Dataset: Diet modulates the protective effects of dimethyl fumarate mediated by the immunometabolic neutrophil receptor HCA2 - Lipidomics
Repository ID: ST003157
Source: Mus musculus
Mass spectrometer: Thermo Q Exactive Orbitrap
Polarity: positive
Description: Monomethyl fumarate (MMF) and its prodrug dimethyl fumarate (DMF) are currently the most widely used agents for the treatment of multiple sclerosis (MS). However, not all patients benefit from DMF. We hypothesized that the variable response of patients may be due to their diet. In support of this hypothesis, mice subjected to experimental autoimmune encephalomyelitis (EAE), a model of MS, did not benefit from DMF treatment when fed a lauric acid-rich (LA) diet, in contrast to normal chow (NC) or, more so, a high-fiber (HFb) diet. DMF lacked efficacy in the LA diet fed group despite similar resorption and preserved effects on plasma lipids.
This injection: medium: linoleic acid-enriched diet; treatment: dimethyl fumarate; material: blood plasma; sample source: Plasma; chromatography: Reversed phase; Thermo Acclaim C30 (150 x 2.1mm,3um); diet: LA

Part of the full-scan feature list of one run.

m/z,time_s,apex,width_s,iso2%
1485.301,1127,4.3e6,12,-
411.346,1127,1.8e6,12,-
1130.870,1130,2.1e6,15,-
1511.317,1130,2.1e6,8,-
577.518,1130,1.8e6,9,-
747.650,1130,1.4e6,9,-
1354.203,1130,1.4e6,13,46
837.617,1130,1.2e6,9,-
603.532,1130,7.1e5,9,-
685.613,1130,6.1e5,11,-
1516.272,1132,1.3e7,9,53
814.690,1132,7.9e6,11,-
785.606,1132,6.3e6,8,30
819.646,1132,3.3e6,11,-
1542.288,1132,2.5e6,8,53
1380.223,1132,1.5e6,11,-
1328.191,1132,1.5e6,6,-
551.503,1132,1.2e6,8,-
1520.285,1132,9.0e5,6,-
1566.287,1132,5.6e5,6,-
1041.580,1132,5.4e5,6,-
973.594,1132,5.4e5,11,-
1538.333,1132,4.3e5,6,-
667.680,1132,4.3e5,6,-
795.647,1135,1.2e7,20,15
659.594,1135,2.0e6,16,-
575.503,1135,1.9e6,13,-
806.696,1135,1.3e6,11,-
491.409,1135,1.2e6,10,-
805.703,1135,1.1e6,10,-
1156.887,1135,9.9e5,18,-
593.586,1135,9.4e5,10,-
1406.236,1135,7.1e5,8,-
601.519,1135,6.9e5,10,-
812.622,1135,6.5e5,29,-
658.646,1135,3.6e5,10,-
629.626,1135,3.3e5,8,-
655.642,1135,3.1e5,8,-
633.579,1136,3.4e6,13,9
811.623,1136,7.3e5,27,-
685.552,1136,5.9e5,18,-
832.713,1136,3.8e5,25,-
808.584,1136,3.6e5,37,-
783.573,1136,2.6e5,32,-
1479.261,1136,2.4e5,5,-
802.664,1136,2.4e5,8,-
1182.905,1136,2.3e5,18,-
1042.843,1136,2.2e5,8,-
1382.175,1138,7.2e5,7,67
1568.302,1138,4.8e5,16,55
1331.150,1138,4.0e5,8,-
1356.160,1138,2.5e5,9,56
635.538,1140,1.1e6,11,-
700.659,1140,7.9e5,11,14
1458.210,1140,5.7e5,9,63
660.666,1140,5.5e5,11,-
916.740,1140,4.7e5,17,-
599.504,1140,4.2e5,15,-
921.696,1140,3.4e5,14,-
1408.186,1140,3.4e5,9,53
1433.194,1140,2.6e5,13,-
678.676,1140,2.6e5,11,-
711.570,1143,4.8e6,9,-
1018.822,1143,4.5e5,13,-
942.757,1143,4.4e5,18,-
947.710,1143,3.8e5,15,-
1106.873,1145,1.6e6,18,29
661.555,1145,6.3e5,11,-
545.457,1145,3.3e5,27,-
773.668,1145,2.6e5,25,-
1040.802,1145,2.0e5,25,-
858.731,1147,1.3e6,25,38
481.425,1147,1.1e6,11,-
1217.389,1147,6.9e5,11,68
865.689,1147,6.0e5,13,-
1350.374,1147,5.9e5,8,-
1216.389,1147,5.5e5,11,-
1504.276,1147,3.0e5,16,62
675.591,1147,2.9e5,13,-
1530.290,1147,2.7e5,11,52
383.331,1147,2.3e5,35,-
1080.857,1147,2.2e5,19,-
517.426,1147,2.0e5,16,-
1478.260,1147,2.0e5,16,-
845.664,1150,1.3e7,11,-
731.617,1150,1.1e7,13,11
726.662,1150,1.0e7,13,14
866.724,1150,1.0e7,13,21
871.679,1150,7.8e6,13,-
752.677,1150,6.6e6,13,15
757.632,1150,5.7e6,13,14
509.457,1150,2.1e6,11,7
861.638,1150,1.4e6,11,-
1132.888,1150,1.3e6,29,-
535.472,1150,9.4e5,11,-
887.653,1150,8.9e5,13,28
689.586,1150,8.7e5,16,12
747.591,1150,6.2e5,13,17
507.441,1150,4.6e5,13,-
773.607,1150,4.2e5,11,-
882.728,1150,3.1e5,13,-
1580.306,1150,3.0e5,9,68
1554.291,1150,3.0e5,9,85
453.394,1150,2.9e5,9,-
838.751,1150,2.8e5,13,-
623.504,1150,2.1e5,9,-
812.734,1150,2.1e5,9,-
566.889,1150,2.0e5,32,-
1398.210,1150,2.0e5,9,-
567.441,1150,2.0e5,11,-
730.615,1151,7.3e5,18,-
798.732,1151,6.8e5,10,-
776.750,1151,2.1e5,8,-
874.727,1154,5.9e5,17,18
824.747,1154,5.6e5,11,-
784.755,1154,2.6e5,11,-
803.638,1154,2.4e5,10,-
892.741,1156,3.2e6,18,-
897.696,1156,2.8e6,18,-
687.570,1156,6.9e5,16,-
913.671,1156,3.6e5,15,-
969.775,1156,3.4e5,20,-
891.705,1156,2.6e5,22,-
886.752,1156,2.3e5,22,-
900.744,1156,2.2e5,20,-
778.694,1157,1.7e6,18,-
783.649,1157,1.6e6,18,14
804.707,1157,7.7e5,32,16
809.665,1157,5.7e5,16,15
973.728,1157,4.3e5,18,-
895.742,1157,2.6e5,27,-
735.570,1159,1.7e6,20,14
996.857,1159,3.8e5,16,-
939.685,1161,3.0e5,13,26
800.747,1161,2.9e5,10,-
923.711,1163,2.0e6,16,23
969.838,1163,9.9e5,24,-
1016.849,1163,5.0e5,8,-
1042.864,1163,4.2e5,10,25
685.554,1163,4.0e5,16,-
778.766,1163,2.3e5,8,-
1021.877,1163,2.3e5,10,-
971.844,1163,2.1e5,13,-
826.761,1163,2.0e5,8,-
847.679,1165,1.1e7,9,19
837.638,1165,1.3e6,9,-
865.656,1165,2.1e5,6,-
887.730,1167,2.3e6,9,-
949.725,1167,1.3e6,32,-
599.503,1167,4.0e5,7,-
882.775,1169,3.4e6,9,-
1571.319,1169,2.9e6,12,-
1596.329,1169,1.8e6,18,-
787.619,1172,9.9e6,13,26
749.664,1172,8.3e6,11,-
807.716,1172,3.8e6,11,24
1536.272,1172,2.1e6,16,-
994.782,1172,1.3e6,18,-
1525.316,1172,1.1e6,10,-
881.607,1172,8.1e5,13,-
916.794,1172,6.8e5,20,-
912.762,1172,6.1e5,20,-
628.374,1172,5.2e5,15,-
761.604,1175,7.7e6,16,16
781.700,1175,5.0e6,10,-
918.754,1175,3.2e6,29,-
1510.260,1175,3.2e6,10,59
603.533,1175,3.0e6,19,-
1562.276,1175,2.0e6,13,-
1158.901,1175,1.9e6,19,-
741.589,1175,1.7e6,10,-
949.592,1175,1.4e6,13,-
830.606,1175,1.1e6,13,-
776.681,1175,1.0e6,13,-
1588.294,1175,8.5e5,16,-
784.582,1175,7.0e5,25,-
1184.918,1175,5.9e5,21,-
1047.886,1175,5.8e5,25,-
759.572,1175,5.4e5,38,-
577.518,1177,8.5e6,16,-
944.768,1177,5.4e6,21,-
1434.208,1177,2.3e6,13,-
1484.241,1177,2.3e6,13,74
369.350,1177,2.1e6,16,-
706.612,1177,1.8e6,16,-
938.779,1177,1.0e6,21,-
1017.579,1177,9.9e5,13,-
1460.224,1177,7.3e5,19,-
601.518,1180,1.1e7,10,-
1567.378,1180,5.5e6,11,70
1593.394,1180,3.0e6,18,56
801.697,1180,2.4e6,10,-
871.744,1180,1.5e6,13,-
775.680,1180,1.3e6,15,-
830.721,1180,7.3e5,26,-
1598.349,1183,1.0e7,10,56
1624.363,1183,4.5e6,13,56
813.636,1183,3.9e6,10,25
839.651,1183,2.8e6,10,24
847.677,1183,2.6e6,13,-
1648.364,1183,1.4e6,10,-
711.568,1183,1.3e6,22,-
834.727,1183,1.3e6,13,-
1622.345,1183,1.1e6,23,-
1674.379,1183,9.9e5,13,-
1499.405,1183,9.9e5,7,-
880.716,1185,5.2e6,10,-
885.672,1185,4.4e6,10,-
856.738,1185,9.6e5,18,-
860.744,1185,7.3e5,15,-
1160.916,1185,6.4e5,29,-
256.299,1185,3.5e5,29,-
1508.300,1185,3.2e5,10,-
970.785,1187,7.7e6,15,-
975.740,1187,3.5e6,12,-
1134.902,1187,1.5e6,21,32
545.456,1187,9.6e5,23,-
1700.395,1187,8.2e5,18,-
950.729,1187,8.0e5,15,-
687.625,1187,6.1e5,10,-
892.794,1187,5.0e5,21,-
861.694,1187,4.9e5,18,-
1123.912,1187,4.3e5,23,-
918.808,1187,3.5e5,29,-
835.677,1187,2.9e5,10,-
661.610,1190,9.4e5,10,-
915.684,1193,1.4e6,15,39
887.710,1193,6.4e5,19,-
936.775,1193,5.4e5,10,-
1534.321,1193,4.9e5,12,50
729.637,1193,4.7e5,13,-
1776.427,1193,3.1e5,10,-
1084.886,1193,2.8e5,21,-
1802.438,1193,2.6e5,15,-
869.742,1195,1.1e7,13,-
873.694,1195,9.4e6,10,-
759.647,1195,9.1e6,13,14
785.662,1195,8.9e6,10,16
811.678,1195,3.8e6,16,26
687.568,1195,3.3e6,13,-
663.568,1195,2.0e6,10,12
682.613,1195,1.9e6,10,24
703.621,1195,1.8e6,13,-
509.456,1195,1.7e6,13,-
563.503,1195,1.5e6,10,-
941.700,1195,1.5e6,19,-
914.780,1195,1.1e6,13,-
535.472,1195,1.1e6,13,-
481.424,1195,1.1e6,13,-
1586.350,1195,8.3e5,13,59
1726.411,1195,8.3e5,21,-
888.765,1195,8.2e5,16,-
889.668,1195,8.1e5,10,-
507.440,1195,7.6e5,10,-
698.665,1195,7.6e5,10,-
852.776,1195,6.6e5,8,-
1541.291,1195,6.3e5,16,103
1566.302,1195,6.2e5,10,-
919.735,1195,5.7e5,13,-
812.785,1195,5.2e5,10,-
1663.385,1195,5.2e5,10,91
1560.336,1195,5.2e5,16,62
893.721,1195,5.0e5,10,-
826.762,1195,4.9e5,10,-
1689.401,1195,4.8e5,13,-
1464.255,1195,4.7e5,16,-
810.599,1195,4.3e5,26,-
595.471,1195,3.6e5,8,-
1466.266,1195,2.9e5,16,-
917.799,1195,2.4e5,23,-
808.584,1195,2.4e5,23,-
566.888,1195,2.0e5,21,-
806.723,1198,8.0e6,16,-
689.584,1198,3.1e6,10,-
1070.892,1198,2.0e6,11,31
537.487,1198,1.8e6,13,-
1048.912,1198,1.6e6,11,-
1516.285,1198,1.4e6,10,48
1490.272,1198,1.2e6,10,41
1612.365,1198,9.3e5,13,55
1573.428,1198,8.8e5,8,-
827.714,1198,8.7e5,21,25
1030.900,1198,7.7e5,11,-
1576.430,1198,7.3e5,8,-
1752.425,1198,7.1e5,19,-
1638.382,1198,7.0e5,13,52
1440.441,1198,5.7e5,11,-
962.792,1198,5.6e5,16,-
924.782,1198,5.2e5,10,-
1592.316,1198,4.8e5,10,-
561.487,1198,4.3e5,16,-
958.785,1198,4.1e5,13,-
1514.270,1198,4.0e5,21,-
737.583,1198,3.9e5,16,-
649.519,1198,3.7e5,16,-
812.618,1198,3.5e5,26,-
580.903,1198,2.0e5,23,-
1715.415,1198,2.0e5,16,-
832.738,1200,4.4e6,19,-
996.800,1200,4.1e6,11,-
837.694,1200,2.1e6,13,-
1001.756,1200,1.6e6,11,-
865.667,1200,1.4e6,21,-
1676.394,1200,1.2e6,29,-
1096.908,1200,7.8e5,8,-
1778.440,1200,7.7e5,16,-
883.757,1200,7.2e5,23,-
886.760,1200,5.1e5,26,-
1099.912,1200,3.7e5,16,-
1829.461,1200,3.1e5,13,-
444.929,1200,2.2e5,26,-
648.891,1200,2.1e5,21,-
910.808,1203,2.7e6,14,-
915.761,1203,2.4e6,11,-
936.823,1203,2.3e6,14,-
967.715,1203,1.4e6,11,42
913.724,1203,1.1e6,13,-
988.808,1203,5.7e5,11,-
661.555,1203,5.4e5,16,-
738.603,1203,4.7e5,13,-
761.586,1203,3.1e5,16,-
987.812,1203,2.7e5,11,-
891.683,1206,2.7e6,11,-
1703.415,1206,1.7e6,13,-
863.709,1206,1.1e6,11,-
1804.457,1206,8.2e5,13,-
912.773,1206,7.0e5,13,-
572.475,1206,3.7e5,13,-
1691.411,1206,3.3e5,13,-
1856.479,1206,1.9e5,11,-
1652.388,1209,3.5e6,11,-
1755.446,1209,3.0e6,11,-
1075.915,1209,3.0e6,24,-
1049.897,1209,2.8e6,22,27
1781.461,1209,2.2e6,11,-
1626.372,1209,1.1e6,8,-
940.797,1209,8.0e5,11,-
1678.403,1211,5.0e6,19,-
841.667,1211,3.7e6,19,29
893.680,1211,3.0e6,14,-
1023.884,1211,1.9e6,27,-
909.773,1211,1.6e6,19,-
768.634,1214,7.4e6,11,-
768.649,1214,6.3e6,11,-
803.710,1214,4.8e6,14,-
815.654,1214,4.5e6,14,-
1673.460,1214,4.3e6,14,-
934.783,1214,4.2e6,14,-
804.716,1214,4.1e6,11,-
778.699,1214,3.6e6,8,-
1647.445,1214,3.5e6,14,-
867.670,1214,3.4e6,11,-
977.755,1214,3.0e6,19,-
862.764,1214,1.8e6,14,-
1593.340,1214,1.6e6,11,-
858.752,1217,5.7e6,22,-
493.424,1217,2.8e6,16,-
790.638,1217,1.5e6,11,-
1671.376,1217,1.2e6,11,-
597.487,1217,1.1e6,19,-
598.490,1217,8.1e5,14,-
738.662,1217,7.8e5,14,-
664.457,1217,5.2e5,41,-
1675.472,1220,1.2e7,11,56
829.729,1220,4.7e6,14,-
1704.420,1220,4.6e6,19,-
1730.438,1220,3.7e6,25,-
1699.475,1220,3.5e6,16,-
1725.486,1220,3.2e6,14,-
888.776,1220,2.0e6,11,-
906.764,1220,1.5e6,14,-
623.502,1220,1.5e6,25,-
439.377,1220,1.2e6,16,-
890.779,1220,1.2e6,19,-
1680.426,1222,1.3e7,13,60
884.769,1222,1.2e7,13,-
1706.440,1222,9.8e6,14,53
998.815,1222,8.7e6,14,-
519.440,1222,4.0e6,11,-
1756.451,1222,3.1e6,27,-
960.798,1222,2.3e6,16,-
1751.504,1222,2.1e6,19,-
919.699,1222,2.0e6,16,-
868.687,1222,1.6e6,22,-
1777.519,1222,1.6e6,14,-
1063.911,1222,8.6e5,17,-
910.784,1225,1.1e7,19,-
1782.471,1225,3.2e6,14,-
915.741,1225,2.2e6,17,-
889.724,1225,2.0e6,11,-
946.717,1225,1.1e6,11,-
1081.687,1225,7.4e5,14,-
758.567,1225,5.8e5,14,-
1808.487,1228,3.2e6,11,-
943.714,1228,2.3e6,16,-
649.518,1228,2.1e6,11,-
990.825,1228,1.1e6,14,-
1745.461,1228,1.1e6,11,-
1616.398,1228,7.7e5,11,-
839.709,1231,1.2e7,11,18
